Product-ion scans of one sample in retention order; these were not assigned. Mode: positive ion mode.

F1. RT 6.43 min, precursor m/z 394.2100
peak_mz: [97.102, 98.111, 118.963, 120.012, 120.035, 129.108, 135.117, 179.119, 193.122, 317.200, 332.044, 333.201, 335.152, 355.114]
relInt: [45, 45, 43, 67, 44, 40, 38, 40, 39, 45, 40, 52, 100, 47]

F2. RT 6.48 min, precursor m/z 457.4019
peak_mz: [114.053, 116.070, 116.088, 156.071, 158.084, 165.077, 169.018, 226.113, 336.322, 380.321, 381.325, 398.328, 399.328, 457.402]
relInt: [18, 27, 15, 17, 18, 14, 14, 26, 13, 24, 13, 33, 16, 100]

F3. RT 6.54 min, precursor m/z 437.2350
peak_mz: [83.090, 101.059, 120.092, 167.100, 181.026, 183.072, 186.113, 197.127, 215.072, 243.056, 315.190, 361.132, 426.220, 437.238]
relInt: [9, 8, 8, 8, 8, 10, 9, 9, 10, 8, 9, 10, 9, 100]

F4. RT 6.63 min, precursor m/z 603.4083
peak_mz: [125.047, 186.143, 254.103, 270.984, 307.226, 319.037, 337.285, 345.025, 369.200, 414.693, 494.136, 553.346, 601.266, 603.407]
relInt: [7, 7, 7, 6, 8, 6, 6, 6, 6, 7, 6, 7, 29, 100]

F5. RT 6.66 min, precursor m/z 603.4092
peak_mz: [84.046, 100.993, 185.074, 200.952, 243.949, 273.191, 279.192, 288.998, 381.885, 419.288, 419.492, 544.818, 601.265, 603.410]
relInt: [6, 6, 6, 7, 5, 6, 5, 5, 5, 6, 5, 6, 10, 100]

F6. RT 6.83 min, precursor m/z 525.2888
peak_mz: [118.977, 172.095, 184.070, 186.114, 213.011, 254.103, 254.205, 264.706, 292.060, 307.010, 313.047, 472.492, 509.255, 525.290]
relInt: [5, 11, 6, 5, 5, 7, 5, 5, 5, 5, 5, 5, 5, 100]

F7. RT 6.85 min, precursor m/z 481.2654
peak_mz: [148.089, 162.989, 169.082, 171.138, 172.097, 212.091, 249.128, 264.144, 288.966, 310.170, 318.718, 399.104, 467.261, 481.263]
relInt: [6, 7, 6, 7, 12, 7, 7, 6, 9, 6, 6, 6, 6, 100]

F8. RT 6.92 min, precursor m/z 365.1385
peak_mz: [107.089, 109.079, 144.085, 147.046, 158.101, 162.125, 174.967, 208.134, 250.111, 313.143, 317.159, 317.261, 363.290, 365.139]
relInt: [12, 11, 11, 12, 13, 11, 11, 12, 11, 11, 11, 12, 11, 100]

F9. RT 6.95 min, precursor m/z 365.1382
peak_mz: [94.980, 105.035, 110.076, 112.082, 158.081, 189.089, 194.058, 243.104, 277.224, 321.185, 325.231, 331.151, 343.161, 365.136]
relInt: [14, 15, 15, 17, 18, 16, 15, 26, 17, 15, 14, 14, 16, 100]

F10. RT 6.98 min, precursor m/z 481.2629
peak_mz: [112.089, 130.087, 140.066, 152.154, 172.103, 208.107, 215.140, 226.116, 254.103, 303.194, 313.276, 395.163, 479.243, 481.265]
relInt: [9, 12, 14, 9, 15, 9, 10, 13, 17, 10, 15, 10, 9, 100]

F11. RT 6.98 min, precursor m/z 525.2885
peak_mz: [136.074, 158.969, 164.929, 186.118, 217.132, 237.137, 252.159, 273.145, 329.951, 365.135, 415.183, 475.842, 523.271, 525.290]
relInt: [9, 8, 7, 8, 7, 8, 7, 6, 7, 11, 7, 8, 23, 100]

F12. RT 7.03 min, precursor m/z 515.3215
peak_mz: [122.109, 172.100, 189.148, 233.195, 234.148, 249.110, 268.120, 283.157, 301.090, 301.245, 316.136, 326.095, 353.265, 515.321]
relInt: [3, 4, 3, 4, 6, 5, 3, 3, 3, 3, 3, 3, 3, 100]

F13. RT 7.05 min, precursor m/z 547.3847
peak_mz: [90.977, 103.045, 133.086, 172.098, 204.038, 237.115, 277.195, 279.242, 333.869, 337.183, 427.296, 488.259, 529.418, 547.383]
relInt: [9, 10, 9, 12, 8, 8, 9, 8, 10, 8, 8, 8, 10, 100]

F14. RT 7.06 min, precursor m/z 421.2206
peak_mz: [84.976, 107.973, 111.077, 156.078, 267.118, 277.781, 280.204, 281.127, 315.193, 318.185, 337.182, 349.202, 363.172, 421.222]
relInt: [5, 5, 5, 6, 9, 6, 7, 6, 9, 6, 6, 10, 9, 100]

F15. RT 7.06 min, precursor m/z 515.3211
peak_mz: [100.971, 152.063, 172.097, 182.038, 185.043, 213.034, 233.192, 234.147, 248.980, 253.144, 262.143, 353.267, 455.236, 515.320]
relInt: [7, 7, 8, 6, 7, 6, 9, 7, 7, 6, 8, 11, 6, 100]

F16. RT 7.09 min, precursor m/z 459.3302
peak_mz: [98.131, 116.073, 153.107, 155.163, 157.120, 181.125, 186.118, 200.958, 229.097, 240.085, 299.214, 345.211, 391.154, 459.331]
relInt: [5, 6, 5, 6, 5, 5, 5, 6, 5, 10, 6, 7, 7, 100]

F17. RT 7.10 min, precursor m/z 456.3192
peak_mz: [87.044, 117.096, 147.130, 148.074, 172.096, 177.129, 197.133, 202.248, 233.193, 238.040, 265.146, 389.250, 430.998, 447.288]
relInt: [64, 64, 60, 54, 100, 58, 54, 64, 53, 60, 55, 67, 55, 65]

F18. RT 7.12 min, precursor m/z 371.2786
peak_mz: [109.108, 109.934, 127.074, 136.892, 140.068, 158.088, 162.140, 188.093, 266.822, 270.105, 327.248, 329.218, 369.292, 371.279]
relInt: [7, 6, 5, 6, 10, 5, 5, 5, 6, 5, 5, 4, 8, 100]

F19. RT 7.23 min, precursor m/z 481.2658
peak_mz: [136.086, 156.080, 161.102, 166.960, 172.095, 192.996, 203.069, 240.091, 245.134, 301.144, 320.107, 478.277, 478.666, 481.263]
relInt: [8, 7, 7, 7, 8, 7, 7, 7, 10, 12, 8, 10, 8, 100]

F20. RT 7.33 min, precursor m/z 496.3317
peak_mz: [84.082, 117.092, 158.963, 232.128, 248.106, 301.145, 322.167, 330.179, 389.248, 433.251, 448.295, 466.244, 479.243, 496.330]
relInt: [4, 4, 7, 4, 6, 6, 8, 5, 7, 4, 4, 6, 8, 100]

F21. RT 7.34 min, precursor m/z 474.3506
peak_mz: [149.093, 158.086, 170.020, 176.139, 195.095, 234.164, 249.107, 304.151, 345.246, 364.179, 380.008, 416.283, 472.318, 474.349]
relInt: [21, 24, 21, 21, 23, 26, 26, 26, 35, 25, 21, 24, 22, 100]

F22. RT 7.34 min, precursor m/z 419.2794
peak_mz: [95.087, 107.967, 118.090, 130.090, 143.087, 152.081, 231.103, 237.149, 268.100, 301.146, 301.180, 306.140, 324.998, 419.277]
relInt: [9, 10, 9, 10, 13, 9, 11, 9, 12, 9, 10, 13, 10, 100]

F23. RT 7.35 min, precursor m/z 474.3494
peak_mz: [99.082, 102.060, 115.075, 117.093, 117.111, 162.105, 173.140, 236.165, 369.258, 371.166, 393.115, 407.253, 416.282, 474.350]
relInt: [30, 20, 18, 19, 16, 19, 27, 18, 17, 17, 16, 16, 25, 100]

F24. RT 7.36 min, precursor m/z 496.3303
peak_mz: [130.085, 137.120, 172.096, 213.075, 239.121, 301.141, 322.163, 325.173, 435.168, 437.230, 457.142, 479.241, 493.275, 496.333]
relInt: [15, 14, 16, 14, 16, 19, 20, 23, 15, 18, 14, 22, 16, 100]

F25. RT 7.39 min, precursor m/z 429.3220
peak_mz: [121.107, 157.101, 195.009, 239.143, 242.249, 253.252, 286.260, 303.264, 311.296, 313.291, 345.235, 389.188, 427.347, 429.319]
relInt: [13, 7, 6, 6, 6, 6, 7, 7, 13, 6, 9, 6, 6, 100]

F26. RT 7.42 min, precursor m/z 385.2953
peak_mz: [65.060, 100.046, 107.091, 109.106, 151.038, 151.136, 264.219, 281.895, 314.929, 321.222, 327.231, 341.244, 343.226, 385.297]
relInt: [15, 15, 15, 16, 16, 17, 17, 17, 17, 16, 24, 17, 17, 100]

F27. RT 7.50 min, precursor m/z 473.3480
peak_mz: [77.038, 151.146, 172.097, 186.111, 249.119, 254.104, 280.223, 300.125, 323.062, 411.277, 413.004, 415.300, 460.203, 473.346]
relInt: [10, 9, 30, 14, 9, 10, 9, 10, 10, 10, 9, 10, 9, 100]

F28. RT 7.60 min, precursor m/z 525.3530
peak_mz: [89.061, 101.061, 117.095, 133.088, 172.098, 297.237, 315.191, 446.281, 447.295, 448.296, 496.326, 505.334, 523.599, 525.353]
relInt: [6, 4, 7, 4, 4, 6, 6, 4, 5, 5, 4, 5, 4, 100]

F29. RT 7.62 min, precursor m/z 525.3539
peak_mz: [99.082, 164.922, 172.100, 200.061, 237.116, 240.087, 254.103, 265.183, 273.165, 315.145, 344.250, 365.204, 437.224, 525.355]
relInt: [5, 6, 10, 4, 4, 11, 5, 5, 5, 4, 4, 4, 4, 100]

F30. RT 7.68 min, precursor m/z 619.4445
peak_mz: [121.068, 123.084, 172.126, 242.163, 244.130, 251.100, 283.263, 287.951, 314.676, 325.217, 363.268, 376.253, 540.007, 619.446]
relInt: [4, 4, 4, 4, 4, 3, 5, 3, 4, 4, 4, 4, 3, 100]

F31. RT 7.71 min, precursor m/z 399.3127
peak_mz: [85.104, 95.101, 109.102, 111.010, 129.019, 137.132, 236.165, 266.093, 285.113, 286.153, 335.293, 359.184, 397.243, 399.313]
relInt: [7, 8, 7, 7, 12, 7, 6, 6, 6, 6, 6, 6, 11, 100]

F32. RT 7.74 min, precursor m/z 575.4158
peak_mz: [109.069, 130.090, 265.144, 270.181, 273.229, 288.177, 319.248, 357.214, 404.207, 405.230, 414.266, 516.332, 573.328, 575.419]
relInt: [11, 10, 11, 12, 10, 11, 11, 12, 15, 13, 11, 25, 13, 100]

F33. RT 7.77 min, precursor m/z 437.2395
peak_mz: [90.981, 105.071, 106.063, 106.953, 121.103, 133.066, 151.009, 182.939, 190.130, 226.152, 298.981, 321.247, 324.175, 437.239]
relInt: [10, 9, 8, 9, 16, 8, 8, 9, 10, 14, 9, 11, 10, 100]

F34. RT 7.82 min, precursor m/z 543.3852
peak_mz: [117.092, 172.096, 175.134, 233.187, 313.199, 314.202, 331.209, 369.180, 371.240, 389.253, 429.294, 447.298, 448.299, 505.339]
relInt: [29, 23, 31, 23, 27, 33, 48, 23, 47, 86, 25, 100, 23, 50]

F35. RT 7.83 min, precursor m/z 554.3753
peak_mz: [115.074, 133.089, 184.899, 216.136, 234.149, 244.138, 308.154, 384.256, 389.256, 390.258, 447.298, 469.350, 552.369, 554.375]
relInt: [2, 2, 2, 3, 5, 3, 5, 2, 4, 3, 4, 2, 3, 100]

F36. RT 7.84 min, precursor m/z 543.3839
peak_mz: [117.094, 137.102, 172.099, 175.133, 233.069, 233.182, 313.203, 331.215, 371.238, 389.251, 390.259, 447.298, 505.338, 541.321]
relInt: [17, 15, 17, 15, 16, 17, 31, 45, 30, 100, 16, 71, 64, 20]

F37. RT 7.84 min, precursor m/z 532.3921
peak_mz: [79.065, 99.084, 108.087, 115.075, 172.096, 175.131, 179.077, 186.111, 249.176, 259.251, 263.115, 305.953, 385.168, 532.396]
relInt: [26, 24, 24, 38, 36, 44, 24, 24, 24, 23, 22, 22, 25, 100]

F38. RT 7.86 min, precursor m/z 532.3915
peak_mz: [87.045, 99.081, 101.097, 107.973, 108.087, 115.070, 166.128, 172.098, 197.088, 199.002, 220.146, 254.100, 277.222, 532.394]
relInt: [46, 52, 70, 46, 51, 85, 46, 81, 44, 43, 51, 55, 40, 100]

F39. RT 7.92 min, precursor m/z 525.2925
peak_mz: [106.964, 112.033, 119.084, 142.937, 164.924, 172.101, 184.897, 296.179, 308.207, 377.892, 414.250, 446.934, 523.329, 525.294]
relInt: [7, 7, 7, 8, 7, 10, 8, 8, 7, 8, 7, 8, 7, 100]

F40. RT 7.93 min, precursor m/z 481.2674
peak_mz: [95.087, 126.093, 149.059, 167.071, 172.100, 175.035, 186.921, 195.064, 213.076, 227.039, 273.155, 300.086, 479.265, 481.267]
relInt: [12, 6, 10, 6, 11, 7, 7, 8, 9, 7, 7, 7, 8, 100]

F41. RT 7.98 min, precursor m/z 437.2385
peak_mz: [74.928, 144.099, 155.077, 172.095, 182.047, 218.157, 240.094, 264.170, 284.095, 287.044, 296.121, 297.213, 389.159, 437.239]
relInt: [6, 5, 6, 12, 6, 5, 6, 6, 7, 5, 5, 6, 5, 100]

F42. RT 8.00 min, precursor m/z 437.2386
peak_mz: [112.073, 154.056, 172.095, 181.051, 184.893, 210.123, 229.035, 240.088, 277.219, 324.812, 359.014, 391.210, 435.232, 437.237]
relInt: [5, 6, 5, 6, 6, 5, 6, 8, 5, 6, 6, 7, 10, 100]

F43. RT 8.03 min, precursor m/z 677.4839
peak_mz: [154.145, 197.111, 230.988, 254.202, 273.945, 283.268, 293.216, 346.786, 346.870, 361.275, 379.292, 407.300, 615.493, 677.482]
relInt: [8, 8, 8, 8, 7, 7, 8, 8, 8, 10, 8, 8, 8, 100]

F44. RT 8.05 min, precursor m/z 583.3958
peak_mz: [98.060, 136.010, 184.890, 186.900, 244.168, 245.086, 250.996, 255.177, 302.155, 357.262, 389.256, 447.303, 564.397, 583.397]
relInt: [4, 5, 4, 4, 4, 4, 4, 4, 5, 4, 7, 6, 4, 100]

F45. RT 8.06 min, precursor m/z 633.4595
peak_mz: [80.951, 170.106, 226.070, 274.982, 277.001, 284.816, 325.286, 331.222, 334.190, 420.329, 431.281, 463.195, 550.127, 633.459]
relInt: [6, 5, 6, 6, 6, 6, 5, 5, 7, 5, 6, 5, 7, 100]

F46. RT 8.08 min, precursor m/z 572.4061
peak_mz: [117.093, 175.133, 184.894, 255.158, 313.200, 331.214, 340.216, 371.250, 389.253, 447.297, 505.333, 506.346, 563.386, 569.316]
relInt: [30, 23, 27, 26, 33, 33, 35, 24, 85, 100, 43, 41, 55, 86]

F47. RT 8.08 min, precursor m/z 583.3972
peak_mz: [89.061, 133.086, 177.113, 211.096, 212.100, 321.197, 331.213, 389.261, 390.255, 505.338, 525.296, 580.382, 581.339, 583.398]
relInt: [3, 3, 4, 6, 3, 2, 3, 4, 2, 3, 2, 3, 4, 100]

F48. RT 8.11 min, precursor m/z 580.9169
peak_mz: [81.028, 103.045, 117.092, 133.093, 177.113, 184.892, 211.098, 212.100, 244.171, 301.143, 389.254, 447.297, 563.381, 579.364]
relInt: [39, 40, 61, 40, 59, 69, 100, 39, 49, 45, 63, 96, 46, 48]

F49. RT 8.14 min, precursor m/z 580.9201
peak_mz: [87.046, 117.092, 244.858, 249.148, 251.093, 254.109, 301.147, 331.208, 390.256, 439.239, 447.297, 461.853, 505.346, 579.361]
relInt: [49, 57, 37, 44, 39, 43, 46, 67, 41, 38, 71, 38, 100, 52]

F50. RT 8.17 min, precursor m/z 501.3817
peak_mz: [90.977, 150.071, 155.084, 158.990, 181.102, 211.058, 226.016, 259.212, 264.016, 269.173, 305.167, 327.229, 462.160, 501.380]
relInt: [5, 4, 4, 4, 4, 4, 5, 4, 4, 4, 5, 5, 4, 100]

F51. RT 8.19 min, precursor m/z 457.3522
peak_mz: [101.059, 153.127, 172.102, 175.096, 179.109, 201.204, 207.120, 215.060, 256.019, 272.162, 289.262, 328.920, 419.054, 457.353]
relInt: [3, 3, 4, 3, 3, 3, 4, 4, 3, 3, 3, 4, 3, 100]

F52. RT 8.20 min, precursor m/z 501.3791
peak_mz: [81.073, 137.067, 169.104, 184.891, 195.067, 209.081, 211.098, 232.047, 235.219, 266.203, 319.116, 411.229, 469.332, 501.381]
relInt: [12, 10, 11, 21, 10, 9, 14, 10, 10, 11, 12, 11, 10, 100]

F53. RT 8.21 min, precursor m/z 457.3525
peak_mz: [115.970, 125.057, 172.096, 172.112, 173.037, 187.149, 236.089, 255.011, 261.142, 313.182, 339.187, 339.275, 432.379, 457.353]
relInt: [7, 6, 7, 11, 7, 6, 6, 7, 6, 7, 6, 7, 9, 100]

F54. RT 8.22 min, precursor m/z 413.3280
peak_mz: [108.862, 114.070, 119.091, 135.084, 149.061, 162.090, 165.070, 218.795, 240.085, 311.299, 322.941, 327.081, 327.120, 413.326]
relInt: [6, 6, 7, 7, 7, 6, 6, 9, 6, 7, 8, 23, 7, 100]

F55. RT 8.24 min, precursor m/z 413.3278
peak_mz: [95.087, 100.039, 109.086, 134.111, 135.121, 158.081, 172.102, 183.068, 184.896, 185.083, 188.094, 215.042, 231.122, 413.327]
relInt: [12, 11, 12, 12, 13, 11, 12, 11, 12, 21, 12, 11, 11, 100]

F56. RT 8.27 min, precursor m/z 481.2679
peak_mz: [151.103, 158.084, 172.094, 190.191, 221.003, 225.145, 240.079, 283.274, 288.171, 302.148, 343.226, 479.292, 479.467, 481.268]
relInt: [6, 6, 11, 7, 6, 6, 7, 6, 7, 6, 6, 27, 7, 100]

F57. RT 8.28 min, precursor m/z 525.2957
peak_mz: [93.073, 119.049, 155.151, 159.118, 172.100, 238.107, 247.063, 267.094, 284.819, 301.144, 350.133, 522.315, 523.329, 525.293]
relInt: [7, 7, 7, 10, 11, 9, 9, 11, 10, 16, 7, 7, 17, 100]

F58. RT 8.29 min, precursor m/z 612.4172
peak_mz: [174.127, 175.147, 242.865, 303.155, 311.136, 322.211, 353.806, 447.291, 505.336, 572.868, 574.906, 604.602, 609.357, 612.420]
relInt: [3, 3, 3, 3, 3, 3, 3, 4, 4, 3, 3, 3, 3, 100]

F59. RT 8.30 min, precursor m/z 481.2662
peak_mz: [158.081, 184.892, 192.062, 212.092, 269.072, 269.118, 286.820, 292.738, 308.986, 344.956, 424.260, 438.977, 479.449, 481.266]
relInt: [7, 6, 7, 7, 6, 6, 6, 6, 6, 7, 6, 7, 8, 100]

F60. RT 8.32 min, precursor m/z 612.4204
peak_mz: [83.090, 117.092, 125.099, 142.966, 249.113, 314.207, 331.209, 332.213, 389.252, 447.299, 487.919, 559.506, 605.584, 612.420]
relInt: [2, 2, 2, 2, 2, 2, 2, 2, 3, 4, 2, 2, 2, 100]

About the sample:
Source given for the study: environmental samples
MS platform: maXis
Preparation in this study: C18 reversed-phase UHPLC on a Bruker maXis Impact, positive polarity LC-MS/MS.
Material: bacterial isolate
Setting: cave
Project: Cave Bacteria Metabolic Profiling
Accession: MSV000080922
